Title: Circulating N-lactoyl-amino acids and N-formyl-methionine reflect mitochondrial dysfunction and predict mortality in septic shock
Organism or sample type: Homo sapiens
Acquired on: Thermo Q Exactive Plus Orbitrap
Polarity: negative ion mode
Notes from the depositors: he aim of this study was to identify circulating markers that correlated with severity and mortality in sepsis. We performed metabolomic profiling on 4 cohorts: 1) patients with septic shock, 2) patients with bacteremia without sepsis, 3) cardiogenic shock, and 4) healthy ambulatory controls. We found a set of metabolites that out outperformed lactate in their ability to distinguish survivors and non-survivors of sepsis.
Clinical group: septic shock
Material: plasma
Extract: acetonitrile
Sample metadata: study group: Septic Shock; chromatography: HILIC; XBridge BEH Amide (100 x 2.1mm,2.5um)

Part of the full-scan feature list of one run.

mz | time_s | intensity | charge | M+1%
551.882 | 332 | 7.4e4 | - | -
481.929 | 332 | 7.1e4 | - | -
636.902 | 332 | 6.3e4 | - | -
489.873 | 332 | 5.5e4 | - | -
454.919 | 333 | 5.3e5 | 1 | 13
172.012 | 333 | 4.9e5 | - | -
342.971 | 333 | 4.9e5 | - | -
339.961 | 333 | 4.8e5 | - | -
356.940 | 333 | 4.3e5 | - | -
169.002 | 333 | 3.7e5 | - | -
266.932 | 333 | 3.2e5 | - | -
309.120 | 333 | 3.1e5 | - | -
257.970 | 333 | 2.1e5 | - | -
677.902 | 333 | 1.9e5 | - | -
680.912 | 333 | 1.9e5 | - | -
187.997 | 333 | 1.8e5 | - | -
93.055 | 333 | 1.8e5 | - | -
266.055 | 333 | 1.8e5 | - | -
535.915 | 333 | 1.7e5 | - | -
718.848 | 333 | 1.7e5 | - | -
289.003 | 333 | 1.6e5 | - | -
328.014 | 333 | 1.5e5 | - | -
358.053 | 333 | 1.5e5 | - | -
172.002 | 333 | 1.4e5 | - | -
89.038 | 333 | 1.4e5 | - | -
319.041 | 333 | 1.4e5 | - | -
323.930 | 333 | 1.4e5 | - | -
776.889 | 333 | 1.3e5 | - | -
347.075 | 333 | 1.2e5 | - | -
244.994 | 333 | 1.2e5 | - | -
816.825 | 333 | 1.0e5 | - | -
219.038 | 333 | 1.0e5 | - | -
421.907 | 333 | 1.0e5 | - | -
439.936 | 333 | 9.6e4 | - | -
241.984 | 333 | 9.2e4 | - | -
717.838 | 333 | 9.1e4 | - | -
219.052 | 333 | 8.9e4 | - | -
257.066 | 334 | 8.5e5 | - | -
133.081 | 334 | 5.9e5 | - | -
521.971 | 334 | 5.4e5 | - | -
168.018 | 334 | 4.7e5 | - | -
168.078 | 334 | 3.7e5 | - | -
619.948 | 334 | 3.6e5 | - | -
552.895 | 334 | 2.6e5 | - | -
211.024 | 334 | 2.6e5 | - | -
299.087 | 334 | 2.2e5 | - | -
461.950 | 334 | 2.1e5 | - | -
844.828 | 334 | 1.8e5 | - | -
158.982 | 334 | 1.7e5 | - | -
690.810 | 334 | 1.5e5 | - | -
230.019 | 334 | 1.4e5 | - | -
523.969 | 334 | 1.3e5 | - | -
229.036 | 334 | 1.3e5 | - | -
326.953 | 334 | 1.2e5 | - | -
427.012 | 334 | 1.1e5 | - | -
295.907 | 334 | 1.1e5 | - | -
226.996 | 334 | 1.0e5 | - | -
592.831 | 334 | 9.9e4 | - | -
491.860 | 334 | 9.6e4 | - | -
559.926 | 334 | 9.0e4 | - | -
356.923 | 334 | 8.1e4 | - | -
605.869 | 334 | 7.0e4 | - | -
112.052 | 335 | 5.6e5 | - | -
156.980 | 335 | 4.6e5 | - | -
265.995 | 335 | 3.4e5 | - | -
363.973 | 335 | 3.2e5 | - | -
329.035 | 335 | 1.3e5 | - | -
159.056 | 335 | 1.2e5 | - | -
717.924 | 335 | 1.2e5 | - | -
510.885 | 335 | 1.1e5 | - | -
411.913 | 335 | 9.7e4 | - | -
214.024 | 335 | 8.8e4 | - | -
97.965 | 335 | 8.0e4 | - | -
102.064 | 335 | 7.9e4 | - | -
157.057 | 336 | 8.0e5 | - | -
157.014 | 336 | 4.4e5 | - | -
256.947 | 336 | 2.7e5 | - | -
157.005 | 336 | 2.7e5 | - | -
552.877 | 336 | 1.8e5 | - | -
744.776 | 336 | 7.4e4 | - | -
840.753 | 336 | 6.8e4 | - | -
214.960 | 337 | 6.9e5 | - | -
490.857 | 337 | 5.6e5 | - | -
116.979 | 337 | 2.2e5 | - | -
240.952 | 337 | 2.0e5 | - | -
311.099 | 337 | 9.9e4 | - | -
644.801 | 337 | 8.9e4 | - | -
144.067 | 337 | 8.1e4 | - | -
217.012 | 337 | 6.6e4 | - | -
248.065 | 339 | 8.7e5 | - | -
245.055 | 339 | 7.4e5 | - | -
411.982 | 339 | 5.8e5 | - | -
287.076 | 339 | 3.0e5 | - | -
509.959 | 339 | 2.6e5 | - | -
173.093 | 339 | 2.0e5 | - | -
286.060 | 339 | 1.5e5 | - | -
394.955 | 339 | 1.2e5 | - | -
742.777 | 339 | 8.5e4 | - | -
184.073 | 339 | 8.3e4 | - | -
310.125 | 339 | 8.1e4 | - | -
590.813 | 339 | 4.7e4 | - | -
146.082 | 340 | 7.7e5 | 1 | 5
179.038 | 340 | 5.8e5 | - | -
314.005 | 340 | 5.1e5 | - | -
239.078 | 340 | 5.0e5 | 1 | 12
327.153 | 340 | 4.2e5 | - | -
296.901 | 340 | 4.1e5 | - | -
199.002 | 340 | 3.8e5 | - | -
199.013 | 340 | 3.6e5 | - | -
253.984 | 340 | 3.0e5 | - | -
202.012 | 340 | 2.3e5 | - | -
318.096 | 340 | 2.1e5 | - | -
351.961 | 340 | 2.1e5 | - | -
212.160 | 340 | 1.9e5 | - | -
413.981 | 340 | 1.4e5 | - | -
265.075 | 340 | 1.3e5 | - | -
330.042 | 340 | 1.2e5 | - | -
394.859 | 340 | 1.1e5 | - | -
244.114 | 340 | 1.1e5 | - | -
203.104 | 340 | 9.9e4 | - | -
296.978 | 340 | 8.5e4 | - | -
400.112 | 340 | 6.0e4 | - | -
223.083 | 340 | 5.7e4 | - | -
215.015 | 340 | 5.1e4 | - | -
72.009 | 341 | 6.5e5 | - | -
181.072 | 341 | 5.1e5 | - | -
246.039 | 341 | 3.0e5 | - | -
350.870 | 341 | 2.3e5 | - | -
221.031 | 341 | 1.8e5 | - | -
182.970 | 341 | 1.8e5 | - | -
196.926 | 341 | 1.7e5 | - | -
448.847 | 341 | 1.1e5 | - | -
280.947 | 341 | 9.7e4 | - | -
126.031 | 341 | 7.5e4 | - | -
115.984 | 341 | 7.3e4 | - | -
352.868 | 341 | 6.6e4 | - | -
160.986 | 341 | 6.3e4 | - | -
164.072 | 341 | 5.5e4 | - | -
110.036 | 341 | 5.2e4 | - | -
145.014 | 342 | 7.5e5 | - | -
155.046 | 342 | 5.4e5 | - | -
252.893 | 342 | 4.8e5 | - | -
177.041 | 342 | 4.5e5 | - | -
156.007 | 342 | 4.4e5 | - | -
231.038 | 342 | 4.0e5 | - | -
116.960 | 342 | 3.6e5 | - | -
218.007 | 342 | 3.3e5 | - | -
236.861 | 342 | 3.0e5 | - | -
269.088 | 342 | 2.2e5 | - | -
292.087 | 342 | 2.0e5 | - | -
160.949 | 342 | 1.8e5 | - | -
91.030 | 342 | 1.7e5 | - | -
197.034 | 342 | 1.6e5 | - | -
95.986 | 342 | 1.4e5 | - | -
334.839 | 342 | 1.2e5 | - | -
296.883 | 342 | 1.1e5 | - | -
159.030 | 342 | 1.0e5 | - | -
219.003 | 342 | 8.8e4 | - | -
254.891 | 342 | 8.7e4 | - | -
84.009 | 342 | 6.1e4 | - | -
171.139 | 342 | 5.1e4 | - | -
154.062 | 343 | 6.1e5 | - | -
103.004 | 343 | 4.4e5 | - | -
94.981 | 343 | 3.9e5 | - | -
193.035 | 343 | 3.8e5 | - | -
182.032 | 343 | 3.4e5 | - | -
215.033 | 343 | 1.2e5 | - | -
148.033 | 343 | 1.1e5 | - | -
167.022 | 343 | 9.2e4 | - | -
115.004 | 343 | 7.1e4 | - | -
113.036 | 343 | 7.0e4 | - | -
228.082 | 344 | 1.1e5 | - | -
233.087 | 346 | 8.9e5 | - | -
170.044 | 346 | 6.8e5 | - | -
173.053 | 346 | 6.8e5 | - | -
147.068 | 346 | 6.6e5 | - | -
508.964 | 346 | 6.5e5 | - | -
582.981 | 346 | 6.3e5 | - | -
282.057 | 346 | 4.5e5 | - | -
364.060 | 346 | 3.3e5 | - | -
240.992 | 346 | 2.1e5 | - | -
116.024 | 346 | 2.1e5 | - | -
486.047 | 347 | 8.3e5 | - | -
209.004 | 347 | 8.3e5 | - | -
484.040 | 347 | 8.0e5 | - | -
141.035 | 347 | 7.8e5 | - | -
590.968 | 347 | 7.0e5 | - | -
672.971 | 347 | 6.9e5 | - | -
524.996 | 347 | 6.1e5 | - | -
813.016 | 347 | 5.4e5 | - | -
566.043 | 347 | 5.1e5 | - | -
568.049 | 347 | 5.0e5 | - | -
754.974 | 347 | 4.7e5 | - | -
171.028 | 347 | 3.7e5 | - | -
648.047 | 347 | 3.3e5 | - | -
836.976 | 347 | 3.1e5 | - | -
650.053 | 347 | 3.0e5 | - | -
446.064 | 347 | 2.4e5 | - | -
72.115 | 347 | 7.5e4 | - | -
82.003 | 348 | 8.6e5 | - | -
223.011 | 348 | 7.7e5 | - | -
961.048 | 348 | 6.8e5 | 1 | 27
918.980 | 348 | 2.6e5 | - | -
705.986 | 348 | 2.4e5 | - | -
717.966 | 348 | 1.9e5 | - | -
758.967 | 348 | 1.7e5 | - | -
607.000 | 348 | 1.2e5 | - | -
157.012 | 349 | 8.0e5 | - | -
223.130 | 349 | 3.8e5 | - | -
223.005 | 349 | 3.6e5 | - | -
106.986 | 349 | 3.5e5 | - | -
155.033 | 349 | 3.0e5 | - | -
144.025 | 349 | 2.8e5 | - | -
787.988 | 349 | 2.3e5 | - | -
97.027 | 349 | 2.2e5 | - | -
96.759 | 349 | 2.2e5 | - | -
280.979 | 349 | 2.2e5 | - | -
362.982 | 349 | 2.1e5 | - | -
838.043 | 349 | 2.0e5 | - | -
639.012 | 349 | 1.9e5 | - | -
140.108 | 349 | 1.6e5 | - | -
701.023 | 349 | 1.5e5 | - | -
73.002 | 349 | 1.4e5 | - | -
697.998 | 350 | 8.8e5 | - | -
393.003 | 350 | 8.7e5 | - | -
116.972 | 350 | 7.3e5 | - | -
985.009 | 350 | 6.9e5 | 1 | 30
207.015 | 350 | 6.3e5 | - | -
70.340 | 350 | 6.0e5 | - | -
557.009 | 350 | 5.4e5 | - | -
475.006 | 350 | 5.4e5 | - | -
780.000 | 350 | 5.2e5 | - | -
822.006 | 350 | 4.5e5 | - | -
76.258 | 350 | 3.2e5 | - | -
79.451 | 350 | 3.2e5 | - | -
239.015 | 350 | 3.2e5 | - | -
914.986 | 350 | 3.1e5 | - | -
768.021 | 350 | 3.0e5 | - | -
727.019 | 350 | 2.9e5 | - | -
944.005 | 350 | 2.6e5 | - | -
623.982 | 350 | 2.0e5 | - | -
799.047 | 350 | 1.9e5 | - | -
897.509 | 350 | 1.9e5 | - | -
616.020 | 350 | 1.7e5 | - | -
809.525 | 350 | 1.4e5 | - | -
210.000 | 350 | 1.4e5 | - | -
741.004 | 350 | 1.4e5 | - | -
82.114 | 350 | 1.2e5 | - | -
468.694 | 350 | 1.2e5 | - | -
127.997 | 351 | 8.9e5 | - | -
341.109 | 351 | 7.0e5 | - | -
862.004 | 351 | 4.7e5 | - | -
401.130 | 351 | 4.1e5 | - | -
809.022 | 351 | 3.6e5 | - | -
739.502 | 351 | 3.1e5 | - | -
576.999 | 351 | 2.6e5 | - | -
920.046 | 351 | 2.5e5 | 2 | 60
386.771 | 351 | 2.4e5 | - | -
616.997 | 351 | 2.1e5 | - | -
292.011 | 351 | 2.0e5 | - | -
292.004 | 351 | 1.7e5 | - | -
686.018 | 351 | 1.5e5 | - | -
124.999 | 351 | 1.4e5 | - | -
691.194 | 351 | 1.2e5 | - | -
305.009 | 352 | 8.5e5 | - | -
387.001 | 352 | 6.5e5 | - | -
537.017 | 352 | 5.7e5 | - | -
128.005 | 352 | 2.9e5 | - | -
118.970 | 352 | 2.5e5 | - | -
387.060 | 352 | 2.4e5 | - | -
331.051 | 354 | 8.2e5 | - | -
128.035 | 354 | 5.9e5 | - | -
210.050 | 354 | 5.3e5 | - | -
904.009 | 354 | 3.4e5 | - | -
850.023 | 354 | 2.9e5 | - | -
305.205 | 354 | 2.7e5 | - | -
387.285 | 354 | 1.6e5 | - | -
511.027 | 354 | 1.4e5 | - | -
88.563 | 354 | 1.1e5 | - | -
719.084 | 355 | 8.5e5 | - | -
495.056 | 355 | 5.4e5 | - | -
798.045 | 355 | 5.3e5 | - | -
801.086 | 355 | 4.7e5 | - | -
577.059 | 355 | 4.1e5 | - | -
661.042 | 355 | 3.9e5 | - | -
223.132 | 355 | 3.1e5 | - | -
780.503 | 355 | 2.6e5 | - | -
82.003 | 356 | 8.5e5 | - | -
308.031 | 356 | 3.0e5 | - | -
318.069 | 357 | 4.9e5 | - | -
422.054 | 357 | 3.4e5 | - | -
176.044 | 357 | 3.3e5 | - | -
79.451 | 357 | 2.2e5 | - | -
70.339 | 357 | 1.5e5 | - | -
223.038 | 357 | 1.4e5 | - | -
838.544 | 357 | 1.3e5 | - | -
469.370 | 357 | 1.2e5 | - | -
435.058 | 358 | 7.7e5 | - | -
517.061 | 358 | 5.4e5 | - | -
258.047 | 358 | 5.2e5 | - | -
514.051 | 358 | 4.0e5 | - | -
340.051 | 358 | 3.0e5 | - | -
97.027 | 358 | 2.0e5 | - | -
678.058 | 358 | 1.5e5 | - | -
172.033 | 358 | 1.5e5 | - | -
293.034 | 358 | 1.2e5 | - | -
99.020 | 358 | 1.0e5 | - | -
140.960 | 359 | 9.0e5 | - | -
268.042 | 359 | 6.9e5 | - | -
141.038 | 359 | 6.8e5 | - | -
432.048 | 359 | 5.6e5 | - | -
599.064 | 359 | 3.2e5 | - | -
400.072 | 359 | 2.8e5 | - | -
681.068 | 359 | 2.6e5 | - | -
623.065 | 359 | 2.5e5 | - | -
596.054 | 359 | 2.2e5 | - | -
482.074 | 359 | 1.8e5 | - | -
317.034 | 359 | 1.5e5 | - | -
281.108 | 359 | 1.4e5 | - | -
234.070 | 359 | 1.4e5 | - | -
87.020 | 359 | 9.9e4 | - | -
459.059 | 361 | 7.4e5 | - | -
377.056 | 361 | 6.7e5 | - | -
295.052 | 361 | 6.6e5 | - | -
140.996 | 361 | 5.4e5 | - | -
113.036 | 361 | 4.5e5 | - | -
132.031 | 361 | 4.3e5 | - | -
541.062 | 361 | 2.3e5 | - | -
114.020 | 361 | 2.2e5 | - | -
153.028 | 361 | 1.7e5 | - | -
126.017 | 361 | 1.5e5 | - | -
564.077 | 361 | 1.0e5 | - | -
223.058 | 361 | 9.2e4 | - | -
236.016 | 362 | 2.0e5 | - | -
319.053 | 363 | 6.8e5 | - | -
275.039 | 363 | 5.6e5 | - | -
483.059 | 363 | 2.8e5 | - | -
140.980 | 363 | 1.4e5 | - | -
115.040 | 363 | 1.3e5 | - | -
154.012 | 364 | 4.1e5 | - | -
401.055 | 364 | 3.7e5 | - | -
101.011 | 364 | 1.2e5 | - | -
93.010 | 364 | 1.1e5 | - | -
141.036 | 365 | 7.6e5 | - | -
119.017 | 365 | 7.0e5 | - | -
146.046 | 365 | 4.8e5 | - | -
307.115 | 365 | 4.2e5 | - | -
174.038 | 365 | 2.4e5 | - | -
250.031 | 365 | 2.2e5 | - | -
763.463 | 365 | 1.8e5 | - | -
130.088 | 365 | 1.4e5 | - | -
700.955 | 365 | 1.4e5 | - | -
215.010 | 365 | 1.4e5 | - | -
174.089 | 366 | 7.0e5 | - | -
131.083 | 366 | 5.4e5 | - | -
141.041 | 366 | 4.9e5 | - | -
338.095 | 366 | 3.9e5 | - | -
185.076 | 366 | 3.8e5 | - | -
420.098 | 366 | 2.5e5 | - | -
143.035 | 366 | 2.1e5 | - | -
191.020 | 366 | 1.4e5 | - | -
341.109 | 367 | 2.8e5 | - | -
239.078 | 367 | 2.5e5 | - | -
123.026 | 367 | 1.4e5 | - | -
264.016 | 369 | 6.7e5 | - | -
126.998 | 369 | 1.4e5 | - | -
483.133 | 369 | 1.3e5 | - | -
469.363 | 369 | 1.3e5 | - | -
182.013 | 370 | 8.6e5 | - | -
141.028 | 370 | 8.3e5 | - | -
82.003 | 370 | 8.1e5 | - | -
166.994 | 370 | 1.8e5 | - | -
741.956 | 370 | 1.5e5 | - | -
659.953 | 370 | 1.4e5 | - | -
109.986 | 370 | 1.4e5 | - | -
226.028 | 370 | 1.3e5 | - | -
305.198 | 371 | 4.9e5 | - | -
81.991 | 371 | 3.1e5 | - | -
390.034 | 371 | 3.1e5 | - | -
606.971 | 371 | 3.1e5 | - | -
619.020 | 371 | 3.0e5 | - | -
113.993 | 371 | 2.9e5 | - | -
770.976 | 371 | 2.7e5 | - | -
223.006 | 371 | 2.6e5 | - | -
966.959 | 371 | 2.5e5 | 1 | 93
938.948 | 371 | 2.3e5 | - | -
838.043 | 371 | 1.9e5 | - | -
676.993 | 371 | 1.7e5 | - | -
354.016 | 371 | 1.7e5 | - | -
681.961 | 371 | 1.6e5 | - | -
862.505 | 371 | 1.3e5 | - | -
248.997 | 371 | 1.1e5 | - | -
961.048 | 372 | 8.2e5 | - | -
452.014 | 372 | 7.1e5 | - | -
803.962 | 372 | 6.4e5 | - | -
780.000 | 372 | 6.1e5 | - | -
304.846 | 372 | 5.3e5 | - | -
305.047 | 372 | 4.5e5 | - | -
222.909 | 372 | 4.2e5 | - | -
862.003 | 372 | 3.8e5 | - | -
